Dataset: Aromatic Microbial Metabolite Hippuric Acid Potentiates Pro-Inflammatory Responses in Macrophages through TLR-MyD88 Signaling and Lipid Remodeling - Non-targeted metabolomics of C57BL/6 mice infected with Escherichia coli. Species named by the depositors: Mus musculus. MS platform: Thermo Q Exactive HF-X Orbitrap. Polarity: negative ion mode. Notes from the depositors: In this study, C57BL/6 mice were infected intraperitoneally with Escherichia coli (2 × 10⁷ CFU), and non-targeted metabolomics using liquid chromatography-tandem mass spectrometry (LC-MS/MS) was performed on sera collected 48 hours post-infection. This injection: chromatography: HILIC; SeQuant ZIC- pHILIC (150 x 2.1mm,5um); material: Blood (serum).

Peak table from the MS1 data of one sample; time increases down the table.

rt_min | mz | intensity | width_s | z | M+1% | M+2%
10.27 | 632.783 | 2.8e5 | 18 | - | - | -
10.27 | 458.853 | 1.5e5 | 24 | - | - | -
10.27 | 730.760 | 1.4e5 | 7 | - | - | -
10.29 | 534.805 | 4.1e5 | 26 | - | - | -
10.29 | 198.918 | 3.2e5 | 53 | - | - | -
10.29 | 526.824 | 1.1e5 | 9 | - | - | -
10.31 | 73.029 | 2.6e6 | 30 | - | - | -
10.31 | 156.946 | 1.9e6 | 5 | - | - | -
10.31 | 370.910 | 4.2e5 | 38 | - | - | -
10.31 | 135.945 | 1.8e5 | 39 | - | - | -
10.31 | 414.858 | 1.2e5 | 18 | - | - | -
10.33 | 412.870 | 2.2e5 | 38 | - | - | -
10.33 | 360.876 | 1.9e5 | 23 | - | - | -
10.33 | 330.879 | 1.2e5 | 32 | - | - | -
10.33 | 674.738 | 9.4e4 | 8 | - | - | -
10.35 | 138.020 | 5.6e6 | 10 | - | - | -
10.35 | 91.022 | 5.5e6 | 6 | - | - | -
10.35 | 121.029 | 4.4e6 | 8 | - | - | -
10.35 | 87.045 | 3.9e6 | 31 | - | - | -
10.35 | 216.928 | 1.9e6 | 38 | - | - | -
10.35 | 474.813 | 5.9e5 | 24 | - | - | -
10.35 | 432.856 | 4.1e5 | 23 | - | - | -
10.35 | 492.824 | 1.3e5 | 10 | - | - | -
10.37 | 334.880 | 5.4e6 | 27 | 1 | 4 | 3
10.37 | 308.057 | 5.0e5 | 62 | - | - | -
10.37 | 572.790 | 2.0e5 | 17 | - | - | -
10.37 | 518.820 | 1.4e5 | 16 | - | - | -
10.37 | 378.887 | 1.2e5 | 31 | - | - | -
10.37 | 576.761 | 1.0e5 | 20 | - | - | -
10.39 | 534.780 | 1.2e5 | 23 | - | - | -
10.40 | 156.946 | 1.8e6 | 8 | - | - | -
10.42 | 73.029 | 2.3e6 | 7 | - | - | -
10.42 | 96.961 | 1.2e6 | 6 | - | - | -
10.42 | 197.895 | 1.1e6 | 33 | - | - | -
10.42 | 232.902 | 1.5e5 | 44 | - | - | -
10.42 | 532.841 | 1.4e5 | 24 | - | - | -
10.42 | 348.843 | 1.3e5 | 38 | - | - | -
10.44 | 129.092 | 2.5e6 | 18 | - | - | -
10.44 | 84.009 | 2.3e6 | 7 | - | - | -
10.46 | 157.123 | 5.1e6 | 32 | - | - | -
10.46 | 93.001 | 8.1e5 | 23 | - | - | -
10.46 | 152.986 | 1.6e5 | 31 | - | - | -
10.48 | 115.076 | 5.3e6 | 14 | - | - | -
10.48 | 73.029 | 2.5e6 | 7 | - | - | -
10.48 | 352.890 | 4.4e5 | 27 | - | - | -
10.48 | 80.965 | 2.6e5 | 54 | - | - | -
10.48 | 376.836 | 2.1e5 | 25 | - | - | -
10.48 | 280.910 | 1.6e5 | 26 | - | - | -
10.48 | 194.942 | 9.9e4 | 8 | - | - | -
10.50 | 354.839 | 7.7e5 | 35 | 1 | 17 | 10
10.50 | 96.977 | 2.9e5 | 7 | - | - | -
10.50 | 311.169 | 2.4e5 | 52 | - | - | -
10.50 | 414.806 | 1.4e5 | 39 | - | - | -
10.52 | 85.012 | 1.2e5 | 35 | - | - | -
10.54 | 219.175 | 4.1e6 | 16 | - | - | -
10.54 | 174.947 | 2.8e6 | 15 | - | - | -
10.54 | 236.903 | 2.4e6 | 17 | - | - | -
10.54 | 356.862 | 4.6e5 | 31 | - | - | -
10.54 | 454.839 | 3.2e5 | 29 | - | - | -
10.54 | 436.803 | 1.8e5 | 25 | - | - | -
10.54 | 237.902 | 1.3e5 | 33 | - | - | -
10.54 | 178.952 | 1.2e5 | 46 | - | - | -
10.54 | 336.877 | 1.1e5 | 10 | - | - | -
10.54 | 432.816 | 9.9e4 | 24 | - | - | -
10.56 | 101.061 | 5.0e6 | 17 | - | - | -
10.56 | 156.946 | 1.7e6 | 5 | - | - | -
10.56 | 394.846 | 1.2e6 | 26 | - | - | -
10.56 | 438.853 | 9.8e4 | 24 | - | - | -
10.57 | 434.864 | 1.7e5 | 31 | - | - | -
10.57 | 476.820 | 1.1e5 | 20 | - | - | -
10.59 | 196.929 | 1.2e5 | 10 | - | - | -
10.59 | 136.962 | 1.2e5 | 34 | - | - | -
10.59 | 167.058 | 1.0e5 | 42 | - | - | -
10.59 | 250.866 | 9.6e4 | 32 | - | - | -
10.61 | 143.108 | 5.4e6 | 9 | - | - | -
10.61 | 84.009 | 2.5e6 | 11 | - | - | -
10.61 | 236.903 | 2.1e6 | 10 | - | - | -
10.61 | 171.139 | 1.7e6 | 35 | - | - | -
10.61 | 392.858 | 4.0e5 | 28 | 1 | 17 | -
10.61 | 315.879 | 2.8e5 | 31 | - | - | -
10.61 | 325.184 | 2.6e5 | 49 | - | - | -
10.61 | 454.813 | 2.0e5 | 20 | - | - | -
10.61 | 176.944 | 1.3e5 | 12 | - | - | -
10.61 | 395.846 | 1.2e5 | 22 | - | - | -
10.61 | 297.869 | 9.4e4 | 19 | - | - | -
10.63 | 91.022 | 5.5e6 | 3 | - | - | -
10.63 | 157.123 | 5.1e6 | 15 | - | - | -
10.63 | 314.880 | 3.0e6 | 31 | - | - | -
10.63 | 255.913 | 3.3e5 | 35 | - | - | -
10.63 | 412.857 | 1.2e5 | 27 | - | - | -
10.63 | 496.795 | 1.2e5 | 28 | - | - | -
10.63 | 375.846 | 1.2e5 | 19 | - | - | -
10.63 | 250.856 | 1.2e5 | 26 | - | - | -
10.65 | 96.960 | 1.3e6 | 5 | - | - | -
10.65 | 296.869 | 6.5e5 | 33 | - | - | -
10.65 | 96.977 | 3.4e5 | 56 | - | - | -
10.65 | 336.888 | 2.7e5 | 31 | 1 | 18 | -
10.65 | 96.971 | 1.9e5 | 14 | - | - | -
10.65 | 434.814 | 1.8e5 | 23 | 1 | 26 | -
10.65 | 196.929 | 1.6e5 | 6 | - | - | -
